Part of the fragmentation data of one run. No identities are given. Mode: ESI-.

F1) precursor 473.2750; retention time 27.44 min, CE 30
50.9734 = 42
59.0138 = 100
61.9884 = 48
221.8646 = 39
409.1386 = 39
473.2726 = 55

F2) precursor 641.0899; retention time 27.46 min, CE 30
94.9971 = 74
100.9337 = 100
158.9757 = 98
173.0258 = 66

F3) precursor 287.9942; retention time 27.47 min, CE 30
59.0138 = 100
113.0611 = 10
203.9750 = 11
227.9734 = 14

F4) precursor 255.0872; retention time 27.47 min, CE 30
52.9219 = 81
255.0881 = 100

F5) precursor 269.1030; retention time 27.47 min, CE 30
59.0137 = 100

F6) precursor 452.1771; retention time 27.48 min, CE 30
53.6667 = 18
61.9883 = 100
64.5694 = 19
66.4006 = 20
100.0388 = 18

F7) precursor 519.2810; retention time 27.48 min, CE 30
59.0139 = 100
80.0041 = 54
85.9586 = 49
87.0091 = 72
100.9333 = 53
124.8443 = 59
158.9766 = 71
232.8718 = 53

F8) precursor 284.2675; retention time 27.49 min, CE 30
59.0138 = 12
67.5879 = 10
81.7270 = 10
86.7065 = 10
101.2999 = 9
112.2074 = 9
131.0152 = 9
139.3084 = 9
161.5599 = 9
177.6048 = 10
284.2674 = 100

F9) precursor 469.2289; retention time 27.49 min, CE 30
61.9885 = 100
82.8924 = 27
106.0673 = 27
286.0945 = 31

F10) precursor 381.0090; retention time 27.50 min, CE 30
61.9884 = 32
80.8953 = 14
135.0640 = 17
217.0031 = 100
241.0817 = 18
363.6817 = 17

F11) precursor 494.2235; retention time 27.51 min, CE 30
59.0136 = 22
59.7213 = 18
61.6447 = 19
61.9883 = 100
63.8307 = 19
118.0708 = 17

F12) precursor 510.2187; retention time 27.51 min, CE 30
61.9882 = 100
214.9498 = 15
216.0851 = 15
444.6576 = 16

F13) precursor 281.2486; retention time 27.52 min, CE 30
281.1407 = 1
281.1829 = 1
281.2487 = 100
281.3118 = 1
281.3306 = 1

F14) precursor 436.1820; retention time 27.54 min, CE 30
61.4847 = 22
61.9884 = 100
122.1760 = 24
157.8959 = 23
260.6059 = 24
290.3509 = 27

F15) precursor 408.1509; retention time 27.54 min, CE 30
61.9883 = 100
80.8682 = 23
93.0165 = 24
103.0615 = 24

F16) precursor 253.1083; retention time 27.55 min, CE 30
57.8063 = 36
64.3730 = 39
75.4756 = 41
94.8481 = 33
98.0448 = 39
209.1550 = 100

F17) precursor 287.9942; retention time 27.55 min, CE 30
59.0138 = 100
203.9753 = 9
227.9720 = 9

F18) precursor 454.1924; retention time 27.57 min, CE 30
56.6396 = 32
61.9884 = 100
70.9749 = 26
71.3631 = 32
83.3964 = 27
307.9226 = 33

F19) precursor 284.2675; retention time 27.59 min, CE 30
55.9769 = 9
59.0139 = 15
230.8541 = 9
284.2678 = 100

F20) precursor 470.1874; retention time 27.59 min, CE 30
61.9884 = 100
70.9665 = 27
71.6166 = 23
98.7555 = 26

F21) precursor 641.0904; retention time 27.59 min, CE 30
94.9969 = 68
100.9339 = 100
102.0160 = 43
161.9159 = 41
173.0257 = 61
363.2898 = 40
543.0496 = 50

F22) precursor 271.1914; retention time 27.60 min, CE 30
87.0087 = 62
159.0110 = 47
232.1655 = 55
271.1933 = 100

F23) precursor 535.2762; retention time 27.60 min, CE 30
59.0141 = 83
61.9883 = 75
67.9922 = 62
100.9338 = 66
143.0885 = 80
158.9750 = 100
249.1453 = 65

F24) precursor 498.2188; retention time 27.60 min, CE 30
61.9883 = 100
83.0438 = 24
434.0114 = 27
476.1692 = 24

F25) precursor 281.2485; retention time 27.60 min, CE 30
281.1411 = 1
281.1825 = 1
281.2486 = 100
281.3115 = 1
281.3301 = 1

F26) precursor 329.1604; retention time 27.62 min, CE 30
59.0137 = 100
87.0090 = 69
187.0130 = 36
329.1628 = 97

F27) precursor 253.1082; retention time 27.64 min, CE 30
209.1552 = 100
227.8005 = 28

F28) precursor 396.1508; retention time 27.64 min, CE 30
51.9361 = 32
56.0570 = 31
61.9883 = 100
67.1686 = 31
81.2668 = 33
152.7183 = 30
165.4746 = 28

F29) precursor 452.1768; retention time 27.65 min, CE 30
61.9883 = 100
101.5218 = 18
121.3022 = 17
130.6949 = 21
314.7311 = 19

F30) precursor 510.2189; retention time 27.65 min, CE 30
58.9966 = 18
61.9883 = 100
83.4772 = 18
90.4666 = 19
111.8062 = 20
144.3927 = 17
193.3596 = 18
282.1952 = 17

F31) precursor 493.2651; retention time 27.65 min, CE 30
59.0136 = 44
61.9883 = 100
150.9809 = 38
271.9279 = 38
411.4875 = 47
427.6862 = 42

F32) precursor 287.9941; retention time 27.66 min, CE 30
51.4155 = 12
52.6304 = 15
59.0138 = 100
94.3203 = 12
227.9744 = 19
276.3566 = 12

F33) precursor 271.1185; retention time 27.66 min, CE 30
59.0138 = 61
87.0087 = 48
210.2102 = 36
235.9347 = 43
271.1205 = 100

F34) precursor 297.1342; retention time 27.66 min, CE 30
194.1621 = 100

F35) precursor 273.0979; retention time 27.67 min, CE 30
59.0139 = 87
87.0091 = 50
106.0801 = 38
213.0769 = 100
273.0997 = 85

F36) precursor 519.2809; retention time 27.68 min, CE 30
59.0138 = 100
63.9575 = 85
73.8146 = 67
76.2852 = 62
115.7177 = 61
219.7891 = 69

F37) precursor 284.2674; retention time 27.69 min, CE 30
59.0141 = 7
121.0299 = 11
284.2671 = 100

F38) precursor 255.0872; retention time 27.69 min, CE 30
255.1229 = 1
255.1616 = 1
255.1971 = 9
255.2324 = 100
255.2591 = 1

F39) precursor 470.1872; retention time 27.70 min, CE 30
61.9883 = 100
67.4044 = 23
68.3604 = 22
89.5120 = 22
106.9891 = 25
186.7032 = 24

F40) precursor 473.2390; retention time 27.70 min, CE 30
59.0140 = 100
62.9277 = 33
87.0087 = 35
112.9838 = 35
453.0475 = 29

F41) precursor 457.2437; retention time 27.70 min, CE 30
59.0140 = 100
155.1642 = 44
203.7645 = 47
381.8084 = 52

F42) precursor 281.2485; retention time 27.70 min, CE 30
281.1407 = 1
281.1830 = 1
281.2486 = 100
281.3118 = 1
281.3304 = 1

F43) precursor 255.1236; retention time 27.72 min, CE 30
255.0875 = 2
255.1229 = 1
255.1971 = 10
255.2325 = 100
255.2594 = 1

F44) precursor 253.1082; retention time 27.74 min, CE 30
54.3977 = 41
108.7601 = 40
167.8832 = 35
209.1552 = 100

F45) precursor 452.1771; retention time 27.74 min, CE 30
61.9883 = 100
73.0977 = 14
73.9471 = 14
147.0742 = 16
247.1629 = 17
300.0004 = 16
334.0932 = 16

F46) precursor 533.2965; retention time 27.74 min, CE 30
58.8925 = 45
59.0137 = 46
61.9883 = 57
100.9335 = 100
214.8095 = 40
235.9102 = 47
244.8412 = 52

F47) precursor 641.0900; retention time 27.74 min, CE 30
100.9333 = 100
158.9755 = 76
173.0251 = 89
188.1289 = 68
356.1016 = 74
450.4263 = 68

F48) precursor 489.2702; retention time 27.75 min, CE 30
59.0136 = 100
61.9885 = 42
70.8989 = 39
100.9344 = 46

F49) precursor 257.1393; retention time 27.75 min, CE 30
87.0086 = 65
234.2446 = 42
239.0925 = 49
257.1371 = 100

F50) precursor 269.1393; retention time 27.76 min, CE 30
85.8926 = 100

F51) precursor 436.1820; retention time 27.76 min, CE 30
61.9883 = 100
63.8926 = 20
71.9596 = 20
332.3856 = 19

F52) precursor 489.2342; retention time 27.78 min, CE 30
57.0344 = 91
59.0137 = 100
61.9884 = 67
72.9691 = 56
87.0085 = 69
100.9336 = 92
158.9762 = 67
362.1847 = 67

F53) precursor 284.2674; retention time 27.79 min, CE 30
59.0139 = 11
89.0359 = 9
174.8258 = 9
202.0273 = 8
284.2677 = 100

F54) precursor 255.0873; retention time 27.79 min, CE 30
59.9229 = 100

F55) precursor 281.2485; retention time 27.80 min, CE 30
281.1410 = 1
281.1829 = 1
281.2486 = 100
281.3308 = 1

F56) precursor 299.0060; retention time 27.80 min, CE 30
59.0139 = 30
87.0087 = 9
217.0027 = 100

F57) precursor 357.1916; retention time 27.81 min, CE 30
54.9075 = 37
59.0139 = 100
87.0088 = 49
174.8061 = 31
177.9980 = 35
340.1235 = 32
357.1888 = 56

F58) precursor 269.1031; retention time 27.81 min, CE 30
50.9554 = 100
209.0722 = 89

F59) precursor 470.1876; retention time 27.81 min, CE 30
61.9884 = 100
67.0774 = 29
87.0938 = 32
106.9328 = 30
135.9289 = 27
175.8902 = 37
205.9032 = 31
244.0511 = 27
281.1101 = 32

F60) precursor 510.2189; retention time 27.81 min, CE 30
57.0120 = 21
61.9883 = 100
116.0835 = 19
270.9129 = 20
297.2325 = 21
307.8163 = 19

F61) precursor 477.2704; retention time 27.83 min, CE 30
59.0139 = 100
61.9882 = 40
102.8706 = 36
120.0435 = 31
136.0448 = 34
210.9336 = 45

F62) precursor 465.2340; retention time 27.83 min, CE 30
61.9883 = 100
167.1877 = 54
220.1724 = 55
288.1139 = 59
430.9756 = 57

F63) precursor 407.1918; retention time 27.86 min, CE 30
57.9980 = 79
59.0135 = 67
61.9883 = 77
284.7073 = 79
407.1952 = 100

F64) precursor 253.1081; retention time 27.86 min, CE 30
88.0490 = 38
94.0395 = 41
209.1552 = 100

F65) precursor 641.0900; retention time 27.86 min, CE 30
94.9969 = 63
158.9757 = 100
173.0251 = 60
261.8650 = 48
489.7125 = 48

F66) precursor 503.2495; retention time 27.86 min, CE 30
59.0139 = 100
100.9337 = 70
118.8543 = 61
127.0390 = 67
228.9463 = 65
298.2437 = 71
306.3359 = 67
307.7986 = 68

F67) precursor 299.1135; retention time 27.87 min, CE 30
59.0139 = 29
87.0088 = 14
217.0027 = 100
220.0889 = 10

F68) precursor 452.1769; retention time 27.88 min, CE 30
61.9883 = 100
118.1201 = 15
185.0849 = 19
418.6692 = 18

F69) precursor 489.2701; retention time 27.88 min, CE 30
52.3639 = 47
58.5979 = 46
59.0138 = 100
61.9883 = 70
66.6206 = 49
78.6729 = 56
96.7290 = 55
100.9342 = 81

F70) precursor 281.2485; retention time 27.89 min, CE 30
281.1409 = 1
281.1828 = 1
281.2487 = 100
281.3121 = 1
281.3300 = 1

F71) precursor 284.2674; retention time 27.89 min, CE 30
59.0139 = 13
210.7629 = 10
262.1502 = 11
284.2679 = 100

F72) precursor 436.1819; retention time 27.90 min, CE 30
58.4168 = 22
61.9880 = 100
74.2851 = 25
158.5696 = 24
173.9521 = 23
205.0177 = 22

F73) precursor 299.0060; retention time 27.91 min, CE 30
59.0139 = 32
71.0798 = 11
173.0128 = 15
217.0027 = 100
278.3082 = 11

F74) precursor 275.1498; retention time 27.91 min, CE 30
59.0137 = 100
103.9100 = 67
192.0651 = 61
275.1526 = 85

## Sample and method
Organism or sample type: Caenorhabditis elegans
MS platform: Thermo Orbitrap ID-X Tribrid
Sample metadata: material: whole worms (day 1 adults); medium: NGM plates with OP50, 51 mM NaCl; time: day 1 adult; genotype: osm-8(dr170) mutant; method: negative mode lipidomics, C18; chromatography: Reversed phase; Thermo Accucore Vanquish C18+ UHPLC (100 x 2.1mm, 1.5um)
Data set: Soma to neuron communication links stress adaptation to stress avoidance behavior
